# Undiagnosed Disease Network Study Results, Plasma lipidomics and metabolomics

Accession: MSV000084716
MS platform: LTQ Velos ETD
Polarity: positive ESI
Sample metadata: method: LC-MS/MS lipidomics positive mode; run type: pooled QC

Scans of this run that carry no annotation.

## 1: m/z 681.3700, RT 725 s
[243.165,3],[311.301,3],[329.193,3],[369.431,2],[378.126,5],[386.019,3],[399.760,5],[407.297,2],[426.707,3],[431.500,2],[471.716,3],[475.413,6],[506.406,2],[540.554,3],[541.161,5],[562.768,3],[566.199,6],[583.473,3],[597.333,5],[599.435,3],[606.340,2],[613.585,2],[621.352,42],[622.453,100],[623.346,8],[625.336,7],[629.030,6],[636.283,5],[639.377,27],[645.429,3],[663.601,18],[672.455,6],[673.091,27]

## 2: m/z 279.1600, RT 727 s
[148.989,26],[159.138,4],[166.972,17],[187.127,6],[205.024,100],[215.160,16],[223.016,45],[243.160,2],[261.243,3]

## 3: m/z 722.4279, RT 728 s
[265.266,3],[291.215,5],[425.371,2],[441.295,2],[485.425,2],[546.473,3],[579.501,3],[603.041,4],[613.433,2],[621.374,11],[622.398,5],[624.535,4],[637.253,8],[639.521,5],[644.347,4],[661.441,4],[663.453,4],[665.078,6],[676.412,2],[679.305,5],[681.309,7],[701.227,5],[703.706,5],[704.530,12],[705.549,100],[706.451,2],[720.575,2]

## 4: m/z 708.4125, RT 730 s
[262.973,4],[520.528,9],[532.501,3],[534.564,6],[571.521,5],[617.688,10],[621.591,37],[622.485,100],[626.013,6],[626.673,7],[632.224,9],[649.164,8],[673.537,2],[690.537,17]

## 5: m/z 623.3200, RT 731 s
[147.117,6],[148.120,3],[189.164,2],[190.167,1],[223.052,1],[239.046,2],[244.997,6],[295.109,2],[296.112,3],[321.028,2],[322.032,1],[377.091,5],[378.094,6],[433.154,35],[434.157,52],[435.159,11],[510.187,2],[566.251,2],[623.316,100]

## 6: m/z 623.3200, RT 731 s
[215.108,4],[216.110,3],[223.016,2],[241.161,5],[242.158,7],[243.192,4],[271.218,9],[272.218,12],[273.188,6],[279.076,6],[280.186,5],[295.165,2],[321.055,3],[335.101,8],[336.148,13],[337.189,7],[351.215,2],[352.225,3],[377.011,6],[378.062,6],[433.131,29],[434.148,43],[435.097,8],[453.048,3],[454.067,6],[455.132,2],[509.163,5],[510.179,29],[511.143,35],[565.252,7],[566.243,52],[567.237,100]

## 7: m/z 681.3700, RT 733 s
[262.244,36],[263.291,11],[427.174,2],[443.265,4],[500.477,29],[501.515,11],[502.496,9],[518.343,6],[519.552,6],[524.844,4],[529.494,2],[546.861,9],[547.593,3],[552.689,2],[561.469,4],[565.349,5],[576.262,8],[583.316,8],[599.015,12],[599.812,3],[620.849,18],[621.486,30],[622.405,42],[623.326,15],[629.163,10],[633.210,2],[634.690,3],[637.425,3],[639.385,9],[645.212,2],[651.064,11],[662.781,6],[663.496,15],[664.585,10],[671.620,4],[673.073,100]

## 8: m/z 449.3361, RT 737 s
[99.136,7],[141.161,9],[143.156,7],[289.296,11],[290.317,8],[291.183,12],[294.998,5],[299.271,7],[301.042,7],[319.126,4],[321.146,5],[323.355,7],[330.841,6],[346.206,5],[349.262,6],[360.144,6],[363.892,13],[365.035,5],[367.061,14],[372.743,5],[374.967,4],[385.140,5],[389.031,13],[390.203,13],[391.046,16],[393.173,25],[395.281,4],[405.119,6],[413.286,17],[416.846,4],[421.492,6],[431.320,100],[432.271,18],[433.259,11],[440.813,23],[449.342,50]

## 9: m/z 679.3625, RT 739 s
[185.076,4],[197.084,2],[261.098,5],[336.166,2],[377.193,2],[379.334,3],[397.261,3],[546.219,2],[547.237,3],[551.535,3],[561.267,2],[573.404,3],[589.713,3],[594.445,4],[597.110,5],[617.519,10],[618.633,3],[619.357,8],[620.828,2],[621.486,13],[633.263,4],[636.094,5],[642.596,2],[643.423,3],[647.727,2],[649.170,3],[650.550,3],[660.882,5],[661.594,45],[662.571,100],[663.470,2],[671.859,3]

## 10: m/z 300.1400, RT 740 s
[81.038,5],[166.956,5],[200.186,7],[212.178,17],[214.836,19],[240.963,4],[257.114,20],[259.907,18],[262.160,7],[268.152,18],[282.230,100],[283.330,47]

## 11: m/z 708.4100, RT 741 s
[242.878,6],[353.304,5],[381.919,6],[423.396,5],[534.364,5],[579.396,9],[588.498,14],[596.934,9],[606.629,7],[619.196,9],[621.399,8],[622.757,28],[623.643,25],[625.701,14],[626.349,15],[626.978,8],[634.258,10],[638.059,7],[640.147,6],[645.141,4],[647.393,11],[648.545,39],[649.797,26],[650.608,11],[663.909,8],[665.172,11],[672.491,11],[673.663,5],[678.626,9],[683.196,7],[688.499,20],[689.980,29],[690.585,38],[691.558,100],[693.531,13],[699.469,11]

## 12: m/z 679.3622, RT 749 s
[309.246,3],[344.195,2],[555.456,2],[574.444,5],[594.166,2],[597.162,5],[618.684,9],[619.427,13],[621.260,21],[633.339,3],[635.157,3],[643.314,5],[648.764,3],[657.929,4],[660.784,8],[661.477,42],[662.496,100]

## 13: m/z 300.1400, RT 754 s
[79.072,5],[97.110,11],[109.124,4],[118.120,9],[137.075,4],[157.158,6],[163.083,8],[168.186,4],[198.182,4],[199.040,7],[240.081,28],[242.042,4],[243.170,14],[254.263,10],[256.059,3],[259.307,4],[259.970,7],[270.285,20],[272.272,5],[282.252,61],[283.137,100]

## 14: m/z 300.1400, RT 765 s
[112.061,15],[149.113,6],[168.981,3],[177.137,19],[185.190,8],[199.030,23],[212.066,5],[216.066,35],[219.120,10],[239.280,36],[239.976,6],[241.149,17],[242.167,57],[257.030,9],[259.073,38],[266.311,12],[282.332,74],[283.108,100],[292.360,44]

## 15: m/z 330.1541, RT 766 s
[99.092,6],[109.093,11],[128.972,11],[137.170,9],[145.128,12],[148.997,5],[171.164,7],[175.175,10],[177.193,5],[186.033,48],[189.099,8],[198.190,9],[210.922,6],[215.253,6],[216.909,8],[225.069,5],[228.211,5],[233.130,18],[238.263,12],[239.209,7],[241.167,6],[242.177,11],[245.025,34],[248.156,10],[248.853,8],[253.011,9],[254.066,13],[263.289,8],[268.252,38],[272.080,57],[273.221,6],[283.337,6],[288.333,12],[311.672,27],[312.373,100],[313.256,26]

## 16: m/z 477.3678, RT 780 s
[91.106,19],[101.930,18],[128.953,58],[133.086,55],[134.089,31],[155.841,18],[164.920,100],[167.993,82],[168.997,35],[177.937,25],[211.974,20],[266.762,21],[278.219,33],[301.211,23],[310.242,20],[324.959,23],[357.146,86],[439.129,21],[445.219,24]

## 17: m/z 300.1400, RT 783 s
[61.930,14],[74.951,14],[151.066,5],[168.177,16],[186.995,6],[189.914,18],[215.940,9],[219.084,9],[240.058,34],[241.871,15],[243.226,20],[246.831,3],[254.075,17],[258.986,96],[282.187,100],[283.290,100]

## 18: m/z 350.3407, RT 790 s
[86.102,7],[115.127,1],[117.142,1],[133.126,1],[143.101,1],[171.102,24],[216.874,1],[218.122,21],[238.190,1],[265.129,1],[268.748,1],[290.350,1],[294.280,1],[332.236,1],[350.340,100]

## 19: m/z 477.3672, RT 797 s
[128.954,81],[133.085,36],[146.105,29],[159.810,29],[164.920,100],[167.994,73],[184.821,29],[195.177,25],[201.853,29],[214.145,27],[277.213,41],[294.192,33],[301.211,57],[357.145,80],[460.187,46],[474.490,33]

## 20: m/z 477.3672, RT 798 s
[167.925,7],[181.025,5],[210.983,4],[283.261,4],[285.258,4],[293.978,3],[301.199,5],[321.038,3],[322.999,6],[325.195,5],[327.215,4],[345.208,4],[357.053,8],[357.935,3],[365.224,4],[372.245,3],[379.019,3],[392.973,7],[394.978,4],[403.297,4],[417.067,35],[418.074,8],[418.994,12],[420.024,6],[427.279,3],[430.458,3],[431.312,3],[433.107,5],[433.861,3],[435.391,4],[441.386,15],[445.210,13],[450.114,3],[458.881,22],[460.272,100],[468.304,5]

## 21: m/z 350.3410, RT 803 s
[84.117,2],[86.098,16],[112.123,2],[115.130,3],[143.088,6],[144.093,6],[154.146,4],[168.143,3],[171.108,100],[182.093,5],[218.184,78],[247.259,4],[252.274,3],[290.188,3],[294.326,3],[332.358,9],[333.230,3]

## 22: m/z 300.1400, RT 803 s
[105.984,9],[123.121,15],[132.177,8],[155.117,5],[170.213,4],[175.059,5],[181.153,9],[193.193,25],[225.069,11],[240.177,79],[256.177,16],[258.282,5],[258.953,17],[264.214,22],[282.315,100],[283.242,60]

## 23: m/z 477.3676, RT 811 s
[111.131,3],[168.063,4],[250.252,3],[269.144,6],[279.218,3],[293.248,3],[301.272,6],[312.269,3],[322.662,6],[329.233,2],[331.158,4],[337.211,3],[343.410,3],[346.277,3],[357.357,7],[358.937,5],[374.657,3],[390.431,3],[392.065,6],[393.153,6],[394.958,8],[401.902,3],[416.925,10],[417.891,10],[418.943,15],[420.106,7],[428.500,4],[433.264,4],[435.365,4],[441.540,5],[445.376,14],[447.386,3],[459.312,50],[460.307,100],[461.099,4],[468.715,8]

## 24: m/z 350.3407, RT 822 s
[112.100,4],[143.085,4],[144.148,6],[154.077,7],[168.171,8],[171.132,100],[196.254,3],[210.160,3],[218.122,99],[224.184,3],[247.239,4],[265.176,3],[294.250,5],[332.285,6],[333.096,5]

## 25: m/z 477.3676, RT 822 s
[103.095,14],[109.959,17],[125.097,16],[128.953,31],[133.085,35],[134.088,15],[164.920,73],[167.993,100],[177.112,20],[195.822,14],[195.884,12],[195.896,11],[277.217,36],[278.218,28],[280.746,13],[301.211,27],[309.243,24],[352.138,14],[357.146,45],[358.148,16],[401.793,13],[410.252,13],[422.052,15],[430.162,15],[445.202,17],[477.365,44]

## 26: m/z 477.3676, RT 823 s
[167.996,6],[210.987,3],[232.973,2],[293.341,3],[301.187,6],[310.352,2],[313.164,4],[323.153,2],[337.128,6],[357.172,4],[359.352,2],[376.982,3],[392.942,2],[394.908,5],[400.925,2],[401.911,3],[403.079,5],[404.143,2],[417.072,13],[418.032,13],[418.991,14],[419.852,7],[432.440,3],[434.486,2],[441.401,7],[442.256,5],[445.211,7],[446.286,3],[459.282,38],[460.281,100],[461.369,5],[468.810,5]

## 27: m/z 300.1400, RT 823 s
[128.015,10],[165.176,5],[168.038,7],[195.092,12],[199.069,7],[215.868,18],[240.055,100],[243.995,9],[255.112,6],[257.153,16],[257.858,6],[282.210,50],[283.235,73]

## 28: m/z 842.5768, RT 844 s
[184.117,13],[227.160,13],[228.172,13],[282.145,6],[379.312,7],[522.386,14],[569.279,7],[634.028,14],[656.460,7],[659.536,13],[667.615,6],[674.401,6],[700.635,10],[724.695,7],[737.443,6],[747.839,6],[756.474,12],[757.641,100],[760.042,9],[760.939,18],[761.980,6],[762.698,37],[765.861,9],[782.691,54],[783.590,32],[784.570,34],[799.101,11],[804.193,6],[806.414,15],[807.856,7],[810.630,8],[823.775,22],[824.788,86],[825.721,12],[832.658,12],[833.532,9]

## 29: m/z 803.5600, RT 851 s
[203.090,7],[204.114,4],[219.127,100],[220.113,72],[221.102,17],[413.274,3],[561.312,2],[562.149,3],[617.570,2],[729.392,4],[730.481,11],[784.572,2],[785.593,14],[786.460,45]

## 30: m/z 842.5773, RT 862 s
[227.121,19],[243.064,19],[289.320,16],[370.049,14],[379.051,16],[450.933,16],[485.277,18],[522.466,35],[544.347,15],[549.582,20],[627.477,24],[641.355,27],[678.026,29],[722.483,67],[723.376,19],[724.538,45],[726.697,25],[736.631,17],[739.374,35],[740.794,16],[747.376,39],[757.545,34],[760.938,33],[762.458,18],[765.311,23],[768.325,15],[769.378,18],[777.249,29],[779.234,21],[782.503,81],[783.471,100],[785.091,41],[806.578,26],[815.646,18],[824.514,94],[825.819,17]

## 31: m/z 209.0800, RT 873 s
[149.030,100],[167.007,53],[191.033,85]

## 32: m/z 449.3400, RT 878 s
[85.113,51],[109.031,6],[141.133,85],[142.112,84],[150.029,14],[237.215,6],[289.080,38],[290.216,69],[291.208,83],[294.143,6],[300.886,7],[307.101,17],[308.269,100],[309.245,96],[313.126,8],[315.314,6],[331.705,9],[344.717,7],[347.162,7],[361.370,16],[364.241,9],[365.060,13],[367.012,24],[375.360,8],[386.865,21],[389.108,26],[389.944,11],[391.068,41],[391.970,6],[393.188,25],[411.330,18],[413.350,7],[420.971,6],[429.447,9],[431.245,95],[432.850,30]

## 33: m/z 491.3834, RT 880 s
[121.101,33],[128.953,43],[136.996,33],[164.920,100],[204.099,38],[275.715,36],[334.218,33],[370.321,50],[371.164,84],[471.498,39]

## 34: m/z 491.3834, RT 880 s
[109.065,3],[123.161,5],[175.102,3],[203.088,3],[239.106,7],[253.319,9],[263.288,3],[267.333,6],[269.157,5],[299.302,3],[305.116,3],[315.252,4],[321.119,4],[329.069,5],[339.095,4],[358.312,4],[370.408,4],[371.222,3],[379.336,5],[403.202,4],[408.932,6],[427.983,4],[429.218,5],[431.185,22],[433.122,11],[434.016,7],[447.777,4],[453.356,5],[454.991,5],[457.290,3],[460.930,5],[472.359,26],[473.392,100],[474.344,15],[481.691,5],[483.015,99]

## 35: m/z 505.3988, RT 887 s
[123.030,11],[128.953,15],[133.086,16],[134.138,11],[164.921,14],[207.191,12],[228.165,9],[281.885,10],[290.109,9],[316.183,10],[329.242,19],[333.056,10],[350.378,69],[351.381,100],[371.163,14],[385.180,14]

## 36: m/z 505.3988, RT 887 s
[239.144,5],[255.006,3],[266.311,7],[280.319,3],[281.145,5],[282.999,6],[311.354,4],[313.194,4],[329.233,15],[341.159,6],[350.369,40],[351.279,42],[352.064,7],[356.123,4],[364.830,3],[370.971,4],[378.358,3],[385.280,8],[411.276,3],[419.848,5],[424.026,5],[429.351,11],[431.172,3],[444.793,9],[445.848,9],[446.952,19],[447.809,6],[453.037,5],[469.456,7],[473.168,3],[487.460,38],[488.332,13],[489.066,3],[493.811,6],[496.795,100],[497.473,45]

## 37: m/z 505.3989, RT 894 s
[235.199,3],[244.110,2],[266.334,3],[283.144,5],[317.257,2],[329.257,6],[341.153,2],[345.359,3],[349.324,6],[355.770,3],[364.657,3],[371.161,2],[378.152,3],[383.317,3],[385.392,7],[389.434,3],[400.257,4],[419.703,3],[429.354,6],[434.963,4],[441.801,3],[445.063,20],[447.261,8],[449.419,2],[459.459,5],[463.111,7],[467.173,3],[469.484,6],[475.512,3],[476.312,3],[477.221,3],[487.414,23],[496.979,100],[499.653,3]

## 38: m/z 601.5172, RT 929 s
[133.035,7],[135.059,17],[137.119,4],[145.067,4],[147.068,8],[149.078,19],[151.058,5],[161.148,10],[163.111,18],[165.130,5],[175.100,14],[177.103,10],[189.122,7],[191.205,5],[199.091,4],[203.168,5],[213.185,4],[235.189,5],[245.194,20],[247.197,22],[249.150,6],[263.202,71],[265.187,100],[283.247,6],[301.239,8],[313.292,4],[314.270,5],[319.220,90],[321.271,24],[323.367,4],[339.254,9],[509.480,8],[527.475,34],[545.454,16],[583.477,7],[593.076,9]

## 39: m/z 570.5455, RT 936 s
[121.053,3],[123.153,4],[137.156,5],[151.125,3],[153.148,2],[163.160,4],[177.225,2],[225.160,44],[254.268,20],[271.337,6],[272.270,100],[328.385,15],[371.202,15],[513.318,2],[514.468,13],[552.405,5],[553.427,26]

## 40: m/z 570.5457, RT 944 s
[121.060,4],[125.132,2],[135.169,7],[137.098,6],[149.147,4],[153.113,4],[163.178,2],[207.162,4],[225.174,48],[254.263,20],[271.297,5],[272.313,100],[283.296,2],[328.320,13],[371.216,3],[478.372,3],[496.537,13],[514.311,12],[553.417,3]
